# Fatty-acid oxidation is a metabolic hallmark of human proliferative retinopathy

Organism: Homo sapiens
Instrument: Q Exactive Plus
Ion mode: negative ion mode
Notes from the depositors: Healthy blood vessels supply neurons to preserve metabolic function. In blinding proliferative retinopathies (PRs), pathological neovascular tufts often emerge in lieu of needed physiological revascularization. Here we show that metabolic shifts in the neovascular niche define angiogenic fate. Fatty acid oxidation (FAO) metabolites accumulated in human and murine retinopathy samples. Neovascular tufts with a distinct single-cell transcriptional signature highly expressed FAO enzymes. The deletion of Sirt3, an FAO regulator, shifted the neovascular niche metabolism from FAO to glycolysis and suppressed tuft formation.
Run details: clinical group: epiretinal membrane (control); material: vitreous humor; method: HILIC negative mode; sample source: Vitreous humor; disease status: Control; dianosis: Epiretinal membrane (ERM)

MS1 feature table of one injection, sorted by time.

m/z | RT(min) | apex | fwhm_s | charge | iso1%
142.020 | 8.63 | 4.0e5 | 3 | - | -
105.019 | 8.64 | 1.5e6 | 14 | - | -
176.043 | 8.64 | 1.4e6 | 149 | - | -
178.973 | 8.64 | 3.8e5 | 6 | - | -
155.947 | 8.64 | 7.8e5 | 8 | - | -
116.929 | 8.64 | 5.5e5 | 7 | - | -
133.014 | 8.64 | 2.4e5 | 34 | - | -
252.924 | 8.65 | 1.5e5 | 4 | - | -
172.952 | 8.67 | 3.7e5 | 3 | - | -
214.082 | 8.67 | 1.7e5 | 5 | - | -
172.951 | 8.67 | 3.9e5 | 9 | - | -
175.036 | 8.67 | 2.0e5 | 9 | - | -
156.002 | 8.67 | 1.9e5 | 75 | - | -
89.024 | 8.68 | 1.6e6 | 2 | - | -
142.020 | 8.68 | 4.1e5 | 3 | - | -
108.996 | 8.72 | 9.2e5 | 3 | - | -
175.036 | 8.72 | 2.1e5 | 7 | - | -
213.075 | 8.72 | 2.1e5 | 17 | - | -
142.020 | 8.72 | 3.8e5 | 12 | - | -
135.030 | 8.72 | 3.5e5 | 25 | - | -
116.929 | 8.73 | 6.5e5 | 4 | - | -
95.980 | 8.73 | 5.7e5 | 22 | - | -
89.024 | 8.73 | 1.6e6 | 4 | - | -
173.961 | 8.74 | 1.7e5 | 10 | - | -
155.947 | 8.74 | 8.1e5 | 7 | - | -
108.996 | 8.76 | 8.2e5 | 5 | - | -
155.947 | 8.78 | 8.2e5 | 4 | - | -
214.082 | 8.78 | 1.9e5 | 4 | - | -
89.024 | 8.79 | 1.4e6 | 3 | - | -
212.086 | 8.79 | 2.9e5 | 102 | - | -
116.929 | 8.81 | 6.6e5 | 3 | - | -
77.970 | 8.81 | 1.7e5 | 135 | - | -
89.024 | 8.82 | 1.5e6 | 2 | - | -
116.929 | 8.82 | 6.6e5 | 1 | - | -
175.037 | 8.83 | 2.0e5 | 15 | - | -
213.075 | 8.83 | 1.9e5 | 7 | - | -
108.996 | 8.84 | 7.8e5 | 5 | - | -
116.929 | 8.84 | 6.4e5 | 1 | - | -
172.951 | 8.84 | 3.8e5 | 11 | - | -
212.065 | 8.84 | 2.9e5 | 19 | - | -
174.993 | 8.84 | 2.3e5 | 212 | - | -
155.947 | 8.88 | 8.3e5 | 3 | - | -
116.929 | 8.89 | 7.8e5 | 2 | - | -
95.980 | 8.89 | 5.4e5 | 9 | - | -
89.024 | 8.90 | 1.5e6 | 3 | 1 | 6
214.082 | 8.90 | 1.8e5 | 8 | - | -
155.947 | 8.91 | 8.3e5 | 4 | - | -
108.996 | 8.91 | 8.0e5 | 3 | - | -
89.024 | 8.92 | 1.5e6 | 1 | - | -
172.951 | 8.92 | 4.0e5 | 8 | - | -
212.066 | 8.92 | 2.6e5 | 9 | - | -
175.036 | 8.92 | 2.0e5 | 20 | - | -
127.001 | 8.92 | 4.6e5 | 19 | - | -
108.996 | 8.95 | 7.2e5 | 1 | - | -
89.024 | 8.96 | 1.4e6 | 4 | - | -
116.929 | 8.97 | 1.0e6 | 3 | - | -
172.950 | 8.97 | 4.1e5 | 11 | - | -
155.947 | 8.98 | 8.2e5 | 2 | - | -
135.030 | 8.98 | 3.1e5 | 66 | - | -
89.024 | 9.03 | 1.5e6 | 4 | - | -
96.970 | 9.03 | 1.9e5 | 7 | - | -
73.029 | 9.03 | 1.9e5 | 15 | - | -
155.947 | 9.04 | 8.6e5 | 3 | - | -
175.035 | 9.04 | 1.9e5 | 12 | - | -
108.996 | 9.05 | 7.3e5 | 6 | - | -
213.075 | 9.06 | 2.0e5 | 15 | - | -
142.020 | 9.06 | 3.6e5 | 4 | - | -
105.019 | 9.07 | 1.3e6 | 12 | - | -
155.947 | 9.07 | 8.5e5 | 2 | - | -
133.014 | 9.07 | 2.0e5 | 48 | - | -
108.996 | 9.08 | 7.2e5 | 3 | - | -
117.929 | 9.09 | 2.7e5 | 10 | - | -
272.883 | 9.09 | 5.1e5 | 11 | - | -
212.065 | 9.09 | 2.6e5 | 14 | - | -
192.912 | 9.09 | 1.8e5 | 8 | - | -
158.939 | 9.09 | 1.5e5 | 9 | - | -
89.024 | 9.10 | 1.6e6 | 2 | - | -
214.082 | 9.11 | 1.5e5 | 12 | - | -
155.947 | 9.11 | 8.1e5 | 3 | - | -
195.906 | 9.11 | 4.1e5 | 13 | - | -
175.037 | 9.11 | 1.8e5 | 8 | - | -
115.040 | 9.11 | 1.8e5 | 71 | - | -
116.929 | 9.13 | 1.8e6 | 8 | - | -
89.024 | 9.13 | 1.5e6 | 3 | - | -
155.947 | 9.15 | 8.2e5 | 1 | - | -
172.952 | 9.16 | 4.7e5 | 8 | - | -
212.067 | 9.16 | 2.6e5 | 21 | - | -
175.037 | 9.16 | 2.1e5 | 2 | - | -
419.109 | 9.16 | 1.7e5 | 13 | - | -
212.065 | 9.16 | 2.7e5 | 23 | - | -
142.020 | 9.17 | 3.4e5 | 13 | - | -
89.024 | 9.18 | 1.4e6 | 2 | - | -
418.105 | 9.18 | 6.0e5 | 17 | - | -
156.991 | 9.18 | 2.2e5 | 32 | - | -
108.996 | 9.18 | 6.9e5 | 6 | - | -
172.950 | 9.19 | 4.4e5 | 11 | - | -
175.036 | 9.21 | 1.8e5 | 3 | - | -
286.105 | 9.21 | 1.6e5 | 29 | - | -
136.991 | 9.22 | 3.9e5 | 30 | - | -
127.001 | 9.23 | 3.7e5 | 66 | - | -
155.947 | 9.23 | 8.5e5 | 6 | - | -
214.082 | 9.25 | 1.8e5 | 7 | - | -
115.004 | 9.26 | 3.8e5 | 68 | - | -
89.024 | 9.27 | 1.4e6 | 2 | 1 | 5
155.947 | 9.27 | 9.0e5 | 3 | - | -
116.072 | 9.27 | 1.9e5 | 79 | - | -
213.075 | 9.27 | 1.8e5 | 8 | - | -
172.951 | 9.28 | 4.0e5 | 5 | - | -
175.036 | 9.29 | 1.7e5 | 6 | - | -
132.996 | 9.29 | 2.6e5 | 49 | - | -
156.944 | 9.30 | 6.1e5 | 42 | - | -
89.024 | 9.30 | 1.6e6 | 2 | - | -
175.036 | 9.30 | 1.8e5 | 5 | - | -
116.929 | 9.33 | 8.2e5 | 2 | - | -
142.020 | 9.34 | 2.5e5 | 1 | - | -
89.024 | 9.34 | 1.4e6 | 1 | - | -
175.036 | 9.36 | 2.0e5 | 5 | - | -
142.020 | 9.37 | 3.2e5 | 2 | - | -
155.947 | 9.37 | 9.3e5 | 6 | - | -
108.996 | 9.37 | 6.6e5 | 13 | - | -
119.017 | 9.37 | 5.5e5 | 105 | - | -
138.020 | 9.37 | 1.6e5 | 30 | - | -
89.024 | 9.38 | 1.4e6 | 2 | - | -
105.019 | 9.38 | 1.2e6 | 5 | - | -
116.929 | 9.38 | 7.9e5 | 2 | - | -
71.014 | 9.39 | 1.5e5 | 28 | - | -
142.020 | 9.40 | 2.7e5 | 2 | - | -
155.947 | 9.42 | 8.9e5 | 10 | - | -
172.952 | 9.42 | 4.0e5 | 8 | - | -
95.980 | 9.44 | 5.9e5 | 6 | - | -
142.020 | 9.45 | 3.0e5 | 6 | - | -
108.996 | 9.47 | 6.3e5 | 38 | - | -
105.019 | 9.47 | 1.1e6 | 7 | - | -
95.980 | 9.47 | 6.1e5 | 21 | - | -
121.030 | 9.47 | 4.3e5 | 19 | - | -
213.075 | 9.47 | 2.0e5 | 9 | - | -
89.024 | 9.48 | 1.4e6 | 3 | - | -
172.950 | 9.51 | 4.3e5 | 6 | - | -
175.036 | 9.51 | 1.7e5 | 12 | - | -
142.020 | 9.52 | 2.9e5 | 2 | - | -
89.024 | 9.54 | 1.4e6 | 2 | - | -
116.072 | 9.54 | 1.7e5 | 17 | - | -
172.951 | 9.56 | 3.8e5 | 4 | - | -
96.977 | 9.57 | 3.6e5 | 129 | - | -
143.743 | 9.57 | 1.5e5 | 93 | - | -
175.036 | 9.58 | 1.7e5 | 3 | - | -
89.024 | 9.59 | 1.4e6 | 3 | 1 | 7
212.065 | 9.61 | 2.4e5 | 8 | - | -
172.951 | 9.61 | 4.1e5 | 7 | - | -
142.020 | 9.61 | 3.0e5 | 4 | - | -
155.947 | 9.62 | 9.0e5 | 4 | - | -
142.020 | 9.63 | 2.9e5 | 2 | - | -
89.024 | 9.65 | 1.4e6 | 2 | - | -
142.020 | 9.65 | 2.3e5 | 1 | - | -
401.079 | 9.67 | 1.8e6 | 13 | 1 | 26
111.009 | 9.68 | 8.2e5 | 1 | - | -
212.067 | 9.68 | 2.0e5 | 3 | - | -
175.037 | 9.68 | 1.4e5 | 4 | - | -
105.019 | 9.69 | 8.6e5 | 1 | - | -
172.950 | 9.69 | 4.4e5 | 9 | - | -
131.035 | 9.69 | 2.0e5 | 10 | - | -
175.036 | 9.69 | 1.6e5 | 14 | - | -
155.947 | 9.70 | 8.9e5 | 4 | - | -
89.024 | 9.70 | 1.4e6 | 4 | - | -
142.020 | 9.70 | 2.5e5 | 3 | - | -
205.036 | 9.71 | 3.2e5 | 9 | - | -
273.388 | 9.71 | 1.7e5 | 2 | 3 | 40
214.082 | 9.72 | 1.6e5 | 10 | - | -
191.011 | 9.72 | 2.8e5 | 2 | - | -
105.019 | 9.73 | 8.9e5 | 1 | - | -
212.065 | 9.73 | 3.0e5 | 7 | - | -
142.020 | 9.73 | 2.5e5 | 3 | - | -
191.027 | 9.74 | 4.2e5 | 6 | - | -
87.009 | 9.74 | 8.2e5 | 3 | - | -
174.013 | 9.74 | 1.9e5 | 6 | - | -
89.024 | 9.75 | 1.4e6 | 2 | - | -
112.012 | 9.75 | 3.6e5 | 6 | - | -
129.019 | 9.75 | 7.6e5 | 6 | 1 | 8
105.019 | 9.77 | 8.6e5 | 2 | - | -
87.009 | 9.77 | 8.4e5 | 4 | - | -
85.030 | 9.77 | 4.1e5 | 6 | - | -
212.065 | 9.77 | 3.4e5 | 8 | - | -
156.002 | 9.77 | 2.4e5 | 73 | - | -
147.030 | 9.77 | 2.0e5 | 7 | - | -
172.951 | 9.78 | 4.3e5 | 4 | - | -
89.024 | 9.78 | 1.4e6 | 2 | - | -
213.075 | 9.80 | 1.9e5 | 14 | - | -
155.947 | 9.81 | 9.0e5 | 2 | - | -
103.004 | 9.82 | 1.7e5 | 43 | - | -
76.970 | 9.83 | 1.8e6 | 1 | - | -
89.024 | 9.83 | 1.4e6 | 3 | - | -
202.988 | 9.83 | 3.0e5 | 215 | - | -
111.009 | 9.83 | 1.7e6 | 2 | - | -
142.020 | 9.83 | 2.8e5 | 6 | - | -
175.035 | 9.83 | 1.4e5 | 4 | - | -
95.980 | 9.85 | 5.2e5 | 3 | - | -
331.998 | 9.85 | 1.5e5 | 2 | - | -
89.024 | 9.86 | 1.5e6 | 7 | - | -
105.019 | 9.86 | 9.5e5 | 6 | - | -
117.019 | 9.86 | 4.8e5 | 38 | - | -
133.014 | 9.86 | 1.9e5 | 65 | - | -
156.944 | 9.87 | 6.0e5 | 2 | - | -
175.036 | 9.88 | 1.8e5 | 6 | - | -
136.991 | 9.88 | 3.9e5 | 30 | - | -
95.980 | 9.90 | 5.8e5 | 5 | - | -
116.072 | 9.90 | 1.7e5 | 22 | - | -
132.996 | 9.91 | 2.4e5 | 79 | - | -
241.051 | 9.91 | 1.7e5 | 9 | - | -
155.947 | 9.92 | 8.8e5 | 2 | 1 | 18
212.065 | 9.92 | 2.5e5 | 6 | - | -
175.036 | 9.92 | 1.6e5 | 12 | - | -
175.036 | 9.92 | 1.6e5 | 8 | - | -
201.026 | 9.92 | 9.0e5 | 414 | - | -
116.929 | 9.92 | 5.8e5 | 3 | - | -
129.019 | 9.94 | 5.9e5 | 2 | - | -
155.947 | 9.95 | 8.9e5 | 2 | - | -
138.020 | 9.95 | 1.6e5 | 88 | - | -
203.023 | 9.97 | 1.4e5 | 110 | - | -
85.029 | 9.98 | 1.8e6 | 2 | - | -
95.980 | 9.99 | 4.7e5 | 1 | - | -
172.952 | 9.99 | 3.8e5 | 3 | - | -
212.067 | 9.99 | 2.1e5 | 11 | - | -
111.009 | 10.00 | 9.8e5 | 1 | - | -
89.024 | 10.01 | 1.4e6 | 3 | - | -
116.929 | 10.01 | 5.1e5 | 8 | - | -
212.065 | 10.01 | 2.3e5 | 17 | - | -
86.033 | 10.01 | 1.5e5 | 5 | - | -
142.020 | 10.02 | 2.4e5 | 2 | - | -
95.980 | 10.02 | 5.0e5 | 2 | - | -
111.009 | 10.03 | 1.3e6 | 3 | - | -
136.991 | 10.03 | 4.3e5 | 41 | - | -
143.743 | 10.04 | 1.6e5 | 60 | - | -
213.075 | 10.06 | 1.7e5 | 14 | - | -
76.970 | 10.06 | 1.9e6 | 1 | - | -
105.019 | 10.07 | 7.9e5 | 3 | - | -
155.947 | 10.08 | 9.1e5 | 6 | - | -
142.020 | 10.09 | 2.4e5 | 6 | - | -
135.030 | 10.09 | 2.3e5 | 13 | - | -
116.929 | 10.11 | 4.8e5 | 5 | - | -
89.024 | 10.12 | 1.3e6 | 4 | - | -
105.019 | 10.12 | 8.0e5 | 5 | 1 | 4
244.358 | 10.12 | 1.8e5 | 5 | - | -
89.024 | 10.15 | 1.4e6 | 4 | - | -
172.950 | 10.15 | 4.7e5 | 8 | - | -
175.036 | 10.15 | 1.5e5 | 18 | - | -
213.075 | 10.16 | 1.7e5 | 4 | - | -
116.072 | 10.16 | 1.6e5 | 66 | - | -
142.020 | 10.17 | 2.3e5 | 37 | - | -
250.361 | 10.17 | 1.4e5 | 2 | 3 | 38
95.980 | 10.17 | 6.0e5 | 9 | - | -
121.030 | 10.19 | 3.9e5 | 44 | - | -
105.019 | 10.19 | 7.3e5 | 1 | - | -
155.947 | 10.20 | 9.8e5 | 10 | - | -
95.980 | 10.20 | 5.9e5 | 2 | - | -
172.951 | 10.23 | 4.5e5 | 11 | - | -
105.019 | 10.24 | 7.8e5 | 12 | - | -
116.929 | 10.24 | 4.8e5 | 7 | - | -
89.024 | 10.24 | 1.5e6 | 3 | - | -
95.980 | 10.26 | 5.2e5 | 8 | - | -
155.947 | 10.29 | 8.7e5 | 2 | - | -
172.951 | 10.29 | 4.9e5 | 4 | - | -
213.075 | 10.29 | 1.6e5 | 14 | - | -
266.046 | 10.30 | 2.7e5 | 11 | - | -
311.039 | 10.30 | 5.8e5 | 13 | - | -
140.986 | 10.31 | 1.5e5 | 43 | - | -
89.024 | 10.32 | 1.5e6 | 4 | - | -
172.950 | 10.34 | 4.5e5 | 4 | - | -
172.967 | 10.34 | 4.1e5 | 2 | - | -
89.024 | 10.36 | 1.3e6 | 2 | 1 | 5
175.955 | 10.36 | 2.8e5 | 245 | - | -
172.950 | 10.37 | 4.7e5 | 11 | - | -
89.024 | 10.39 | 1.3e6 | 5 | - | -
155.947 | 10.39 | 9.5e5 | 6 | - | -
155.947 | 10.41 | 9.7e5 | 4 | - | -
77.970 | 10.42 | 1.4e5 | 28 | - | -
105.019 | 10.43 | 6.9e5 | 18 | - | -
95.980 | 10.44 | 5.5e5 | 17 | - | -
212.086 | 10.45 | 2.3e5 | 46 | - | -
116.929 | 10.45 | 4.8e5 | 23 | - | -
212.065 | 10.46 | 2.3e5 | 32 | - | -
175.036 | 10.46 | 1.4e5 | 7 | - | -
156.944 | 10.48 | 6.9e5 | 91 | - | -
136.936 | 10.48 | 1.5e5 | 2 | - | -
212.067 | 10.50 | 2.1e5 | 25 | - | -
155.947 | 10.53 | 9.5e5 | 4 | - | -
155.947 | 10.56 | 9.6e5 | 2 | - | -
236.992 | 10.56 | 2.4e5 | 220 | - | -
108.996 | 10.57 | 2.5e5 | 6 | - | -
250.361 | 10.57 | 1.6e5 | 2 | - | -
89.024 | 10.58 | 1.3e6 | 2 | - | -
213.075 | 10.59 | 1.6e5 | 17 | - | -
155.947 | 10.59 | 9.2e5 | 2 | - | -
172.951 | 10.59 | 4.8e5 | 8 | - | -
173.961 | 10.61 | 2.3e5 | 55 | - | -
89.024 | 10.61 | 1.4e6 | 1 | - | -
172.952 | 10.61 | 5.1e5 | 3 | - | -
89.024 | 10.63 | 1.3e6 | 2 | - | -
155.947 | 10.65 | 8.8e5 | 5 | - | -
121.030 | 10.67 | 3.6e5 | 49 | - | -
172.950 | 10.68 | 4.9e5 | 6 | - | -
76.970 | 10.69 | 1.7e6 | 2 | - | -
136.991 | 10.69 | 3.9e5 | 5 | - | -
108.996 | 10.69 | 2.2e5 | 6 | - | -
328.047 | 10.70 | 8.3e5 | 7 | - | -
155.947 | 10.70 | 8.1e5 | 1 | - | -
116.929 | 10.70 | 4.7e5 | 8 | - | -
329.050 | 10.72 | 1.5e5 | 6 | - | -
172.950 | 10.72 | 4.5e5 | 7 | - | -
105.019 | 10.73 | 5.5e5 | 23 | - | -
155.947 | 10.73 | 8.7e5 | 2 | - | -
95.980 | 10.73 | 4.8e5 | 6 | - | -
172.951 | 10.74 | 5.0e5 | 2 | - | -
89.024 | 10.75 | 1.4e6 | 8 | - | -
291.021 | 10.75 | 2.3e5 | 223 | - | -
155.947 | 10.76 | 9.2e5 | 5 | - | -
172.952 | 10.76 | 4.5e5 | 2 | - | -
120.022 | 10.78 | 2.2e5 | 12 | - | -
120.022 | 10.81 | 2.0e5 | 5 | - | -
89.024 | 10.81 | 1.7e6 | 2 | - | -
116.929 | 10.81 | 4.1e5 | 8 | - | -
136.991 | 10.81 | 3.8e5 | 4 | - | -
89.024 | 10.83 | 1.6e6 | 1 | 1 | 5
155.947 | 10.83 | 7.7e5 | 1 | - | -
76.970 | 10.85 | 1.4e6 | 3 | - | -
115.040 | 10.85 | 1.9e5 | 106 | - | -
136.991 | 10.85 | 3.8e5 | 1 | - | -
136.936 | 10.87 | 1.5e5 | 3 | - | -
76.970 | 10.87 | 1.6e6 | 2 | - | -
155.947 | 10.87 | 9.1e5 | 5 | - | -
172.950 | 10.88 | 5.0e5 | 10 | - | -
212.086 | 10.89 | 1.5e5 | 5 | - | -
76.970 | 10.91 | 1.5e6 | 1 | - | -
120.022 | 10.91 | 2.6e5 | 3 | - | -
328.047 | 10.93 | 5.9e5 | 7 | - | -
89.024 | 10.94 | 1.4e6 | 2 | - | -
258.724 | 10.95 | 1.5e5 | 1 | - | -
95.980 | 10.95 | 4.9e5 | 14 | - | -
76.970 | 10.97 | 1.7e6 | 4 | - | -
212.085 | 10.97 | 1.6e5 | 5 | - | -
116.929 | 10.97 | 4.0e5 | 17 | - | -
77.970 | 10.98 | 1.6e5 | 6 | - | -
172.950 | 10.99 | 5.1e5 | 8 | - | -
232.913 | 10.99 | 1.5e5 | 112 | - | -
89.024 | 11.00 | 1.4e6 | 4 | - | -
155.947 | 11.00 | 9.1e5 | 7 | - | -
176.043 | 11.01 | 7.2e5 | 63 | - | -
212.085 | 11.01 | 1.5e5 | 4 | - | -
173.009 | 11.03 | 5.9e5 | 43 | - | -
89.024 | 11.05 | 1.3e6 | 3 | - | -
76.970 | 11.06 | 1.6e6 | 3 | - | -
155.947 | 11.06 | 8.3e5 | 1 | - | -
136.991 | 11.06 | 4.2e5 | 10 | - | -
115.004 | 11.06 | 2.2e5 | 36 | - | -
120.022 | 11.08 | 3.0e5 | 14 | - | -
172.950 | 11.08 | 4.5e5 | 4 | - | -
212.085 | 11.08 | 1.9e5 | 6 | - | -
76.970 | 11.09 | 1.7e6 | 1 | - | -
155.947 | 11.09 | 8.6e5 | 7 | - | -
172.964 | 11.09 | 5.4e5 | 54 | - | -
325.019 | 11.09 | 1.6e5 | 89 | - | -
212.085 | 11.11 | 1.7e5 | 6 | - | -
76.970 | 11.12 | 1.7e6 | 3 | - | -
121.030 | 11.15 | 2.8e5 | 5 | - | -
95.980 | 11.18 | 4.6e5 | 5 | - | -
76.970 | 11.21 | 1.6e6 | 5 | - | -
155.947 | 11.21 | 8.2e5 | 2 | - | -
212.085 | 11.21 | 1.5e5 | 7 | - | -
293.945 | 11.22 | 4.4e5 | 253 | - | -
343.561 | 11.22 | 1.5e5 | 5 | - | -
136.936 | 11.22 | 1.5e5 | 8 | - | -
286.912 | 11.22 | 2.6e5 | 145 | - | -
89.024 | 11.23 | 1.3e6 | 4 | - | -
136.991 | 11.23 | 3.8e5 | 3 | - | -
76.970 | 11.24 | 1.7e6 | 2 | - | -
116.929 | 11.24 | 4.0e5 | 7 | - | -
172.950 | 11.24 | 4.8e5 | 11 | - | -
136.991 | 11.25 | 3.6e5 | 2 | - | -
140.986 | 11.25 | 1.8e5 | 31 | - | -
136.991 | 11.28 | 3.8e5 | 2 | - | -
212.085 | 11.28 | 1.8e5 | 10 | - | -
244.358 | 11.29 | 2.5e5 | 12 | - | -
76.970 | 11.30 | 1.7e6 | 4 | - | -
89.024 | 11.30 | 1.3e6 | 2 | - | -
172.951 | 11.30 | 4.1e5 | 6 | - | -
121.030 | 11.30 | 3.0e5 | 41 | - | -
95.980 | 11.32 | 4.7e5 | 8 | - | -
136.991 | 11.33 | 3.8e5 | 7 | - | -
116.929 | 11.33 | 3.6e5 | 2 | - | -
89.024 | 11.35 | 1.2e6 | 2 | - | -
155.947 | 11.36 | 9.7e5 | 8 | - | -
172.950 | 11.36 | 4.5e5 | 5 | - | -
116.929 | 11.36 | 4.3e5 | 20 | - | -
76.970 | 11.36 | 1.8e6 | 2 | - | -
89.024 | 11.41 | 1.3e6 | 2 | 1 | 5
76.970 | 11.41 | 1.5e6 | 3 | - | -
156.944 | 11.42 | 5.7e5 | 6 | - | -
155.947 | 11.42 | 8.5e5 | 4 | - | -
172.951 | 11.43 | 4.6e5 | 9 | - | -
76.970 | 11.43 | 1.6e6 | 2 | - | -
120.022 | 11.43 | 3.0e5 | 21 | - | -
